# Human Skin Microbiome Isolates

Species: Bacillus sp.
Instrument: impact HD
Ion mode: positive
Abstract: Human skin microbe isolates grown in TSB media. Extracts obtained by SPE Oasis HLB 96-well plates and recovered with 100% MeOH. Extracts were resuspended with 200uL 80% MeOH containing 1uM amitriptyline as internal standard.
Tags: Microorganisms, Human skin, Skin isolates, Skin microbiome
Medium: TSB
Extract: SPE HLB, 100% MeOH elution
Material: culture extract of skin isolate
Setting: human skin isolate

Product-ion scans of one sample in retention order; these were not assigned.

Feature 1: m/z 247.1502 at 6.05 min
               m/z Relative intensity
-------------------------------------
            98.028                  9
           103.023                  5
           107.028                  9
           120.053                 22
           124.059                100
           125.064                  7
           148.062                 33
           154.049                 14
           165.089                 14
           230.125                  5

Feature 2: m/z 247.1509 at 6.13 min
               m/z Relative intensity
-------------------------------------
            83.026                  5
           103.024                  6
           107.031                  9
           120.054                 26
           124.059                100
           132.935                  5
           148.061                 19
           154.049                 15
           165.090                  9
           172.089                  5

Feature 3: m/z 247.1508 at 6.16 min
               m/z Relative intensity
-------------------------------------
            70.030                  6
            98.029                  5
           107.030                  5
           120.052                 15
           124.037                  4
           124.059                100
           125.061                  4
           148.060                 15
           153.041                  4
           154.049                  8
           165.089                 11

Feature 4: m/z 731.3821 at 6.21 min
               m/z Relative intensity
-------------------------------------
           194.981                  2
           195.060                  2
           211.061                  2
           520.295                  8
           521.302                  3
           522.286                  1
           537.303                  3
           563.498                  3
           565.516                  2
           675.332                  4
           676.316                  3
           714.380                  8
           715.379                  3
           731.383                100

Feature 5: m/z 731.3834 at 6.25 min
               m/z Relative intensity
-------------------------------------
           520.296                  9
           563.500                 19
           714.388                 11
           715.373                  4
           731.384                100

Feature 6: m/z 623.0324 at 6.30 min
               m/z Relative intensity
-------------------------------------
           125.964                  5
           269.923                  5
           287.934                  5
           289.930                  7
           290.915                  5
           291.926                  5
           329.948                  6
           331.943                 16
           351.951                  8
           353.947                  6
           373.954                  6
           393.964                 26
           413.970                 15
           415.966                 16
           455.982                 19
           457.977                  8
           475.990                 26
           477.985                 39
           540.004                100
           541.007                  9
           558.016                 33
           623.032                 72

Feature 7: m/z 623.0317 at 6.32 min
               m/z Relative intensity
-------------------------------------
           125.964                  5
           287.933                  4
           289.930                  7
           290.916                  4
           291.926                  5
           309.939                  4
           329.947                  4
           331.943                 14
           351.950                  8
           353.947                  5
           373.958                  5
           393.964                 24
           413.970                 15
           415.966                 13
           455.982                 20
           457.978                  6
           475.990                 24
           477.985                 38
           540.003                100
           541.007                  8
           558.014                 31
           623.032                 72

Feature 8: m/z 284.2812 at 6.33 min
               m/z Relative intensity
-------------------------------------
            74.025                  2
            83.052                  2
            88.042                  5
            97.070                  3
           102.060                 10
           107.055                  4
           116.080                  6
           282.203                  2
           284.281                100

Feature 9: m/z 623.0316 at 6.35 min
               m/z Relative intensity
-------------------------------------
           269.923                  5
           274.917                  5
           287.934                  6
           289.930                  8
           290.915                  5
           291.926                  5
           331.943                 14
           351.951                 10
           353.947                  5
           373.957                  6
           393.964                 27
           395.960                  5
           413.969                 19
           415.966                 15
           455.983                 23
           457.979                  7
           475.990                 24
           477.985                 42
           540.004                100
           541.006                  8
           558.014                 34
           623.031                 77

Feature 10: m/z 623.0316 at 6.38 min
               m/z Relative intensity
-------------------------------------
           125.964                  4
           269.922                  5
           287.934                  5
           289.930                  9
           290.914                  4
           311.938                  4
           329.946                  5
           331.943                 15
           351.950                 11
           353.946                  5
           393.963                 27
           395.961                  4
           413.971                 16
           415.966                 14
           455.982                 20
           457.977                  7
           475.989                 25
           477.985                 39
           540.003                100
           541.005                  9
           558.015                 33
           623.031                 78

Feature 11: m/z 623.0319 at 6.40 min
               m/z Relative intensity
-------------------------------------
           125.964                  4
           269.922                  5
           287.934                  4
           289.931                  9
           290.915                  6
           331.944                 14
           333.939                  5
           351.951                 10
           353.948                  5
           373.956                  5
           393.962                 23
           395.958                  5
           413.970                 15
           415.967                 13
           455.983                 19
           457.980                  7
           475.990                 29
           477.985                 37
           540.004                100
           541.007                 10
           558.016                 34
           623.032                 75

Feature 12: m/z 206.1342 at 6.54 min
               m/z Relative intensity
-------------------------------------
            77.009                  3
            79.019                 10
           103.024                 16
           105.039                100
           106.046                  7
           150.043                  4

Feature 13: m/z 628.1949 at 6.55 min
               m/z Relative intensity
-------------------------------------
            73.011                 11
           167.034                 15
           223.045                 61
           224.046                  9
           225.025                 34
           226.025                 15
           266.988                  9
           281.038                 17
           284.997                 51
           285.997                 15
           299.050                 42
           300.050                 10
           341.010                 12
           355.060                100
           356.061                 41
           357.058                 28
           359.020                 32
           360.020                  8
           361.021                 11
           371.093                 13
           429.079                 10
           625.034                 13

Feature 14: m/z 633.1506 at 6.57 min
               m/z Relative intensity
-------------------------------------
            73.013                  7
           223.047                 14
           224.044                  8
           225.040                  7
           227.022                  5
           281.036                  6
           284.996                  9
           285.997                  7
           286.995                 14
           299.052                 14
           300.049                 10
           301.047                 14
           355.061                 11
           356.060                 20
           357.059                 27
           358.061                  8
           359.018                  6
           360.017                  5
           361.017                 11
           362.019                  5
           373.092                  5
           633.149                100

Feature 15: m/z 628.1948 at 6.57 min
               m/z Relative intensity
-------------------------------------
            73.012                  8
           167.032                  9
           223.046                 48
           224.046                 12
           225.025                 31
           266.986                 10
           281.040                 13
           284.997                 44
           285.998                 12
           299.049                 46
           300.050                 17
           301.048                  7
           303.007                  8
           355.060                100
           356.060                 44
           357.058                 19
           359.019                 27
           360.021                  8
           371.091                 14
           373.070                  7
           429.080                  9
           625.034                 12

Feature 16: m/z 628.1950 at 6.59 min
               m/z Relative intensity
-------------------------------------
            73.011                 14
           167.032                  9
           223.047                 53
           224.048                 12
           225.025                 31
           266.984                 17
           281.037                 13
           284.997                 51
           285.997                 18
           286.994                  9
           299.049                 50
           300.049                 18
           301.048                  9
           341.006                  9
           355.060                100
           356.060                 38
           357.058                 18
           359.019                 24
           360.025                 10
           361.019                 11
           371.094                 18
           625.041                 13

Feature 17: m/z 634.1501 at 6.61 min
               m/z Relative intensity
-------------------------------------
            73.012                  8
           224.043                 12
           225.041                 12
           284.996                 11
           286.992                  8
           300.050                 15
           356.056                 10
           357.054                 22
           358.064                 15
           494.452                 13
           589.296                  7
           634.150                100

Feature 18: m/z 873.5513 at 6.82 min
               m/z Relative intensity
-------------------------------------
            95.054                  2
            97.070                  3
           264.998                  4
           265.234                  3
           283.005                100
           284.009                  7
           285.013                  2
           441.238                  2
           579.533                  3
           591.531                 18
           592.542                  6
           613.512                  3
           873.549                 13

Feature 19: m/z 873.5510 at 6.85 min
               m/z Relative intensity
-------------------------------------
            95.053                  3
           203.035                  2
           283.005                100
           284.008                  6
           579.530                  2
           591.532                 15
           592.538                  4
           593.540                  3
           613.511                  3
           873.546                 11

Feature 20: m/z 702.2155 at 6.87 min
               m/z Relative intensity
-------------------------------------
            73.012                 12
           167.033                 12
           194.981                 11
           223.045                 33
           224.046                 14
           225.025                 16
           281.037                 12
           284.996                 30
           285.995                  8
           297.067                  9
           299.049                 43
           300.046                  9
           341.003                 10
           355.060                100
           356.062                 35
           357.059                 21
           359.019                 44
           360.018                 16
           361.018                 11
           371.091                 24
           429.081                 13
           430.087                  9

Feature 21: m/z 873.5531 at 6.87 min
               m/z Relative intensity
-------------------------------------
           203.033                  2
           283.005                100
           284.008                  9
           285.009                  3
           579.532                  5
           591.531                 15
           592.539                  6
           593.542                  2
           613.513                  5
           873.552                 21

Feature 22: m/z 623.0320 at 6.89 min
               m/z Relative intensity
-------------------------------------
           125.964                  4
           269.922                  6
           289.930                  8
           291.925                  4
           329.948                  4
           331.943                 15
           351.950                 10
           353.947                  5
           373.957                  5
           391.967                  4
           393.964                 24
           395.958                  5
           413.970                 15
           415.966                 14
           455.982                 21
           457.977                  7
           475.989                 25
           477.985                 37
           540.004                100
           541.006                  8
           558.015                 34
           623.032                 76

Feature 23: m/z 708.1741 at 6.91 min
               m/z Relative intensity
-------------------------------------
           223.046                  9
           224.046                  4
           225.026                  5
           284.996                  9
           285.995                  6
           286.993                  5
           299.049                  8
           300.049                  6
           301.047                 10
           343.004                  5
           355.060                 11
           356.063                 10
           357.059                 18
           358.061                 12
           359.015                  5
           360.023                  6
           361.016                 10
           431.077                  4
           495.262                  9
           551.321                  7
           607.394                  4
           708.172                100

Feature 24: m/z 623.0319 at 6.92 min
               m/z Relative intensity
-------------------------------------
           269.923                  6
           287.935                  5
           289.930                  8
           290.913                  5
           329.948                  4
           331.942                 13
           333.939                  5
           351.950                  9
           353.945                  6
           373.954                  6
           393.963                 25
           395.958                  4
           413.969                 14
           415.966                 15
           455.982                 22
           457.978                  6
           475.991                 25
           477.985                 39
           540.004                100
           541.006                  9
           558.015                 35
           623.032                 73

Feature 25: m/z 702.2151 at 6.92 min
               m/z Relative intensity
-------------------------------------
            73.011                 11
           167.031                  8
           194.983                  9
           223.047                 39
           225.025                 22
           281.039                 11
           284.996                 35
           285.997                  9
           299.049                 54
           300.050                 13
           303.009                  8
           341.004                 12
           355.060                100
           356.061                 44
           357.062                 23
           359.019                 44
           360.021                 13
           361.017                  9
           371.093                 21
           373.083                  9
           429.080                 18
           430.083                  8

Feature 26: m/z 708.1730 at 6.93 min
               m/z Relative intensity
-------------------------------------
           223.046                  5
           224.043                  8
           225.026                  7
           284.996                  9
           299.048                  6
           300.050                  7
           301.047                  7
           355.062                  7
           356.058                  8
           357.059                 24
           358.065                  9
           359.059                  5
           360.018                  5
           361.022                  6
           373.086                  5
           431.079                  5
           495.266                  9
           551.326                  9
           607.389                 10
           608.395                  5
           663.460                  6
           708.169                100

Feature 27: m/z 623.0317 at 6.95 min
               m/z Relative intensity
-------------------------------------
           269.921                  5
           289.930                  7
           290.914                  4
           291.925                  4
           311.937                  4
           329.948                  5
           331.943                 13
           351.950                 10
           353.945                  5
           373.956                  4
           393.963                 23
           395.957                  4
           413.971                 15
           415.965                 13
           455.983                 19
           457.978                  7
           475.989                 24
           477.984                 36
           540.004                100
           541.006                  9
           558.015                 30
           623.031                 77

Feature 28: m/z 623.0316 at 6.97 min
               m/z Relative intensity
-------------------------------------
           125.964                  4
           269.922                  6
           289.930                  9
           290.914                  5
           291.926                  5
           331.943                 14
           333.940                  4
           351.951                 10
           353.947                  4
           373.955                  4
           393.963                 23
           395.960                  5
           413.970                 16
           415.965                 14
           455.982                 21
           457.978                  7
           475.989                 25
           477.985                 40
           540.004                100
           541.006                 10
           558.015                 34
           623.032                 78

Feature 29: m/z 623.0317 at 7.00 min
               m/z Relative intensity
-------------------------------------
           269.923                  5
           287.935                  5
           289.930                  8
           290.915                  6
           291.926                  4
           329.947                  5
           331.943                 13
           351.950                 11
           353.948                  5
           373.956                  5
           393.962                 25
           395.960                  4
           413.970                 16
           415.966                 13
           455.983                 19
           457.977                  8
           475.989                 24
           477.985                 39
           540.003                100
           541.007                  8
           558.016                 38
           623.031                 72

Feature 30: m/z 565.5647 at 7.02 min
               m/z Relative intensity
-------------------------------------
            95.054                  3
           109.070                  2
           281.281                 21
           282.265                 97
           283.269                 23
           284.275                  5
           299.292                 24
           300.299                  6
           309.314                 20
           310.297                100
           311.302                 24
           312.303                  5
           327.325                 26
           328.328                  8
           565.564                  6
